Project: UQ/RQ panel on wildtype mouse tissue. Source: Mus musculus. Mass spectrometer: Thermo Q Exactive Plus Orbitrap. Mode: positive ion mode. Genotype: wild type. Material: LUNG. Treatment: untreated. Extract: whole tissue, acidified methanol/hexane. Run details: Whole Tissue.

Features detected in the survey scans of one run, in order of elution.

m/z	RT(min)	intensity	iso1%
816.710	3.92	2.1e4	-
654.551	3.92	1.7e4	-
623.506	3.92	1.6e4	-
600.491	3.92	1.5e4	-
859.530	3.94	1.7e4	-
651.536	3.95	2.5e4	-
832.517	3.95	1.8e4	-
838.547	3.95	1.7e4	-
860.533	3.95	1.5e4	-
762.502	3.96	3.8e4	-
818.596	3.96	3.4e4	-
815.698	3.97	3.9e4	-
741.548	3.97	1.6e4	-
815.709	3.98	4.1e4	-
611.541	3.98	3.9e4	-
837.533	3.98	3.6e4	-
757.561	3.98	3.0e4	-
870.708	3.98	2.7e4	-
885.546	3.98	2.1e4	-
846.618	3.98	1.9e4	-
763.490	3.99	2.9e4	-
784.596	3.99	2.9e4	-
665.466	3.99	2.4e4	-
765.559	3.99	2.4e4	-
819.595	3.99	2.0e4	-
842.554	3.99	1.9e4	-
752.842	3.99	1.5e4	-
845.676	3.99	1.5e4	-
902.759	3.99	1.4e4	-
742.545	4.00	3.5e4	47
801.559	4.00	3.3e4	-
811.611	4.00	3.3e4	-
604.535	4.00	3.3e4	-
735.572	4.00	2.9e4	-
727.550	4.00	2.9e4	-
813.677	4.00	1.8e4	-
655.562	4.00	1.5e4	-
857.521	4.00	1.5e4	-
676.531	4.01	3.8e4	60
858.695	4.01	2.5e4	43
830.569	4.01	2.4e4	51
871.701	4.01	1.6e4	-
626.519	4.01	1.5e4	-
828.552	4.01	1.5e4	-
752.279	4.01	1.5e4	-
816.529	4.02	2.5e4	-
752.074	4.02	2.3e4	-
871.714	4.02	2.0e4	-
816.686	4.02	1.8e4	-
686.392	4.02	1.5e4	-
692.528	4.03	3.7e4	-
844.696	4.03	3.2e4	-
928.776	4.03	3.1e4	50
637.559	4.03	2.8e4	-
747.571	4.03	2.4e4	-
733.548	4.03	2.3e4	-
652.537	4.03	2.0e4	-
815.540	4.03	1.5e4	-
617.455	4.03	1.4e4	-
740.531	4.04	3.8e4	-
817.448	4.05	3.6e4	-
773.431	4.05	2.8e4	-
833.428	4.05	2.3e4	-
799.555	4.05	2.3e4	-
654.560	4.05	2.0e4	-
638.551	4.05	1.8e4	-
645.379	4.05	1.5e4	-
781.092	4.06	3.6e4	-
838.634	4.06	1.9e4	-
665.000	4.07	1.6e4	-
938.464	4.07	1.5e4	-
601.466	4.07	1.5e4	-
700.544	4.08	3.7e4	-
645.494	4.08	2.6e4	-
698.532	4.08	1.7e4	-
879.488	4.09	1.7e4	-
616.464	4.10	3.5e4	-
878.499	4.10	3.5e4	-
656.537	4.10	2.7e4	-
907.545	4.10	2.6e4	69
893.700	4.10	1.7e4	-
710.511	4.10	1.7e4	-
815.519	4.10	1.7e4	-
713.445	4.10	1.6e4	-
610.511	4.10	1.6e4	-
660.491	4.11	3.0e4	57
611.628	4.11	2.8e4	-
674.506	4.11	2.7e4	-
714.536	4.11	2.3e4	70
712.573	4.11	1.5e4	-
676.412	4.12	2.5e4	-
848.636	4.12	1.8e4	-
658.509	4.13	4.4e4	-
839.134	4.13	3.1e4	33
723.511	4.13	2.7e4	-
707.535	4.14	2.8e4	-
839.650	4.14	2.3e4	-
637.390	4.14	1.6e4	-
635.990	4.15	2.9e4	-
717.560	4.15	2.8e4	-
638.538	4.15	2.0e4	-
638.658	4.15	1.9e4	-
708.028	4.15	1.5e4	-
867.674	4.16	4.0e4	71
694.029	4.16	3.6e4	-
689.523	4.16	3.4e4	-
832.644	4.16	3.1e4	-
742.561	4.16	2.8e4	-
714.555	4.16	2.7e4	-
629.516	4.16	2.5e4	-
696.517	4.16	2.0e4	57
920.711	4.16	1.9e4	-
721.488	4.16	1.8e4	-
818.474	4.17	3.0e4	-
868.155	4.17	2.8e4	-
781.085	4.17	2.8e4	-
626.483	4.17	2.5e4	57
687.552	4.17	2.5e4	-
605.390	4.17	2.1e4	-
881.287	4.17	1.9e4	-
647.465	4.17	1.8e4	-
950.660	4.17	1.7e4	-
829.613	4.17	1.6e4	-
936.580	4.17	1.6e4	-
743.432	4.17	1.6e4	-
864.651	4.17	1.5e4	-
606.473	4.18	3.9e4	58
665.010	4.18	3.5e4	-
687.537	4.18	2.8e4	-
608.476	4.18	2.0e4	-
737.553	4.18	1.8e4	-
693.546	4.19	4.1e4	-
765.573	4.19	3.5e4	-
723.042	4.19	3.3e4	-
643.527	4.19	3.2e4	-
626.498	4.19	2.7e4	-
610.509	4.19	2.6e4	-
670.521	4.19	2.4e4	-
897.169	4.19	1.7e4	-
917.688	4.19	1.6e4	-
612.506	4.20	4.4e4	36
616.469	4.20	3.3e4	-
752.064	4.20	3.1e4	-
681.489	4.20	2.7e4	-
601.476	4.20	2.6e4	-
882.657	4.20	1.8e4	-
798.555	4.20	1.6e4	-
924.648	4.20	1.5e4	-
822.605	4.21	4.4e4	-
635.496	4.21	3.8e4	-
880.637	4.21	3.5e4	-
800.572	4.21	2.5e4	-
759.580	4.21	2.4e4	-
715.556	4.21	2.4e4	-
705.502	4.21	2.3e4	-
839.124	4.21	2.1e4	-
685.574	4.21	1.6e4	-
868.144	4.21	1.5e4	-
640.541	4.22	3.2e4	-
757.597	4.22	2.2e4	-
683.382	4.22	1.8e4	-
874.645	4.22	1.7e4	-
904.688	4.22	1.6e4	-
613.518	4.22	1.6e4	-
757.470	4.23	2.9e4	-
925.669	4.23	2.3e4	-
926.681	4.23	2.1e4	-
993.672	4.23	1.8e4	-
655.382	4.24	4.4e4	33
893.715	4.24	4.2e4	-
896.734	4.24	4.0e4	85
699.405	4.24	3.8e4	-
674.519	4.24	3.7e4	70
835.572	4.24	3.6e4	-
937.743	4.24	2.9e4	-
604.532	4.24	2.8e4	-
645.519	4.24	2.7e4	-
757.449	4.24	2.6e4	-
743.421	4.24	2.5e4	-
823.617	4.24	2.5e4	-
968.675	4.24	2.4e4	69
905.520	4.24	2.2e4	-
870.698	4.24	2.2e4	82
705.494	4.24	2.2e4	-
969.674	4.24	2.1e4	-
843.599	4.24	2.0e4	-
761.591	4.24	2.0e4	-
939.722	4.24	1.9e4	-
846.624	4.24	1.9e4	-
954.710	4.24	1.9e4	-
905.665	4.24	1.8e4	-
727.409	4.24	1.7e4	-
865.671	4.24	1.7e4	-
767.509	4.24	1.7e4	-
860.663	4.24	1.6e4	-
762.568	4.24	1.6e4	-
693.446	4.24	1.6e4	-
797.626	4.24	1.5e4	-
709.503	4.25	4.3e4	-
713.431	4.25	3.7e4	-
881.645	4.25	3.5e4	-
684.553	4.25	3.4e4	-
881.295	4.25	3.2e4	-
751.581	4.25	3.1e4	73
772.622	4.25	3.0e4	-
742.577	4.25	2.3e4	-
746.565	4.25	2.2e4	-
741.560	4.25	2.2e4	-
654.552	4.25	2.1e4	-
949.654	4.25	1.8e4	-
712.550	4.25	1.6e4	-
991.671	4.25	1.5e4	-
640.553	4.26	3.4e4	-
809.631	4.26	3.1e4	-
755.573	4.26	2.7e4	-
633.991	4.26	2.5e4	-
820.608	4.26	2.4e4	-
745.572	4.26	2.4e4	-
852.123	4.26	2.1e4	120
723.484	4.26	2.0e4	-
886.690	4.26	1.9e4	-
629.506	4.26	1.8e4	-
668.523	4.26	1.6e4	-
903.622	4.26	1.5e4	-
657.509	4.27	3.4e4	-
840.664	4.27	3.0e4	-
652.556	4.27	2.7e4	-
928.710	4.27	2.3e4	-
701.563	4.27	2.3e4	-
713.553	4.27	1.8e4	-
808.640	4.27	1.8e4	-
683.534	4.27	1.7e4	-
879.285	4.28	3.7e4	-
657.516	4.28	3.7e4	-
823.104	4.28	3.6e4	-
604.449	4.28	3.3e4	-
663.013	4.28	3.1e4	-
694.597	4.28	2.9e4	-
796.648	4.28	2.8e4	-
797.643	4.28	2.3e4	-
956.734	4.28	2.1e4	-
699.535	4.28	2.0e4	-
815.640	4.28	2.0e4	-
650.545	4.28	1.8e4	-
826.661	4.28	1.7e4	-
618.487	4.28	1.6e4	-
740.605	4.28	1.4e4	-
851.623	4.29	3.2e4	79
601.478	4.29	2.8e4	-
680.582	4.29	2.1e4	-
898.731	4.29	1.7e4	-
900.653	4.29	1.6e4	-
787.463	4.29	1.5e4	-
890.645	4.29	1.5e4	-
868.694	4.30	3.6e4	-
659.523	4.30	2.8e4	-
908.676	4.30	2.8e4	-
880.616	4.30	2.7e4	-
701.529	4.30	2.7e4	-
624.558	4.30	2.6e4	-
813.625	4.30	2.5e4	-
757.587	4.30	2.5e4	-
639.355	4.30	2.4e4	-
773.576	4.30	2.2e4	-
704.515	4.30	2.1e4	-
923.624	4.30	2.0e4	-
685.530	4.30	2.0e4	-
936.728	4.30	1.9e4	-
670.418	4.30	1.8e4	-
828.624	4.30	1.8e4	-
810.659	4.30	1.8e4	-
769.593	4.30	1.7e4	-
957.725	4.30	1.6e4	-
854.578	4.30	1.5e4	-
679.455	4.31	3.8e4	-
692.034	4.31	3.4e4	-
638.569	4.31	3.2e4	32
649.436	4.31	2.6e4	-
939.743	4.31	2.4e4	-
710.491	4.31	2.3e4	-
949.663	4.31	2.0e4	-
923.750	4.31	1.7e4	-
707.466	4.31	1.7e4	-
953.709	4.31	1.6e4	83
733.555	4.32	2.4e4	-
873.646	4.32	1.7e4	-
626.395	4.33	3.0e4	-
779.095	4.33	2.8e4	-
967.649	4.33	2.7e4	-
731.557	4.33	2.7e4	-
882.671	4.33	2.5e4	-
747.514	4.33	2.1e4	-
714.431	4.33	2.0e4	-
946.721	4.33	1.8e4	-
754.622	4.33	1.7e4	-
825.652	4.33	1.7e4	-
756.600	4.34	2.6e4	-
881.664	4.34	2.2e4	-
622.545	4.34	2.1e4	-
650.560	4.34	1.9e4	-
771.604	4.36	3.3e4	-
721.054	4.36	3.1e4	-
936.718	4.36	2.9e4	-
766.533	4.36	2.6e4	-
761.569	4.36	2.3e4	-
887.691	4.36	2.2e4	-
629.496	4.36	2.1e4	-
604.438	4.36	2.1e4	-
843.652	4.36	2.0e4	-
655.495	4.36	1.9e4	-
810.670	4.36	1.8e4	-
696.598	4.36	1.8e4	-
844.645	4.36	1.8e4	-
664.566	4.36	1.5e4	-
958.723	4.36	1.4e4	-
905.656	4.37	2.7e4	-
695.434	4.37	2.3e4	-
738.646	4.37	2.2e4	-
743.572	4.37	2.0e4	-
929.693	4.37	2.0e4	67
687.561	4.37	1.7e4	-
712.580	4.37	1.6e4	-
775.568	4.38	3.0e4	-
684.540	4.38	3.0e4	-
683.385	4.38	2.0e4	-
827.639	4.38	1.9e4	-
859.666	4.38	1.6e4	-
765.511	4.38	1.5e4	-
694.609	4.39	3.1e4	-
792.669	4.39	1.9e4	-
825.664	4.39	1.6e4	-
898.750	4.40	2.6e4	-
892.693	4.40	2.3e4	-
636.568	4.40	2.2e4	-
923.733	4.40	2.1e4	-
689.510	4.40	2.0e4	-
698.548	4.40	1.8e4	-
668.611	4.40	1.6e4	-
917.709	4.41	3.2e4	-
866.694	4.41	2.8e4	-
894.174	4.41	2.8e4	31
722.637	4.41	2.5e4	-
700.558	4.41	2.5e4	-
759.586	4.41	2.2e4	-
639.340	4.41	2.2e4	-
822.667	4.41	2.0e4	-
796.533	4.41	1.8e4	-
676.536	4.41	1.8e4	59
811.657	4.41	1.7e4	-
950.647	4.41	1.5e4	-
731.421	4.42	4.5e4	30
743.430	4.42	2.7e4	47
923.632	4.42	2.5e4	-
887.712	4.42	2.5e4	-
635.418	4.42	2.5e4	-
794.667	4.42	2.2e4	-
670.422	4.42	2.1e4	-
796.677	4.42	2.0e4	-
627.405	4.42	1.9e4	-
930.718	4.42	1.9e4	-
839.690	4.42	1.8e4	-
900.662	4.42	1.8e4	-
854.689	4.42	1.5e4	-
955.721	4.42	1.5e4	-
701.403	4.43	2.8e4	-
681.484	4.43	2.8e4	-
703.579	4.43	2.3e4	-
745.589	4.43	2.1e4	-
601.515	4.43	1.7e4	-
769.602	4.43	1.6e4	-
923.199	4.43	1.5e4	-
962.727	4.43	1.5e4	-
710.611	4.43	1.5e4	-
613.615	4.44	4.6e4	-
951.669	4.44	3.1e4	-
632.643	4.44	2.9e4	43
871.724	4.44	2.7e4	-
678.589	4.44	2.3e4	-
694.461	4.44	2.3e4	-
902.684	4.44	2.2e4	-
881.649	4.44	2.2e4	-
628.605	4.44	1.9e4	-
688.400	4.44	1.7e4	-
617.501	4.44	1.5e4	-
647.432	4.45	3.6e4	-
694.618	4.46	3.6e4	-
838.703	4.46	3.2e4	-
939.751	4.46	2.8e4	-
972.747	4.46	1.8e4	-
780.686	4.48	3.9e4	-
738.660	4.48	3.6e4	-
764.672	4.48	3.6e4	-
722.629	4.48	3.5e4	60
638.572	4.48	3.2e4	-
678.598	4.48	3.1e4	-
841.681	4.48	2.9e4	-
752.657	4.48	2.9e4	-
981.275	4.48	2.3e4	88
625.590	4.48	2.1e4	-
692.614	4.48	2.0e4	-
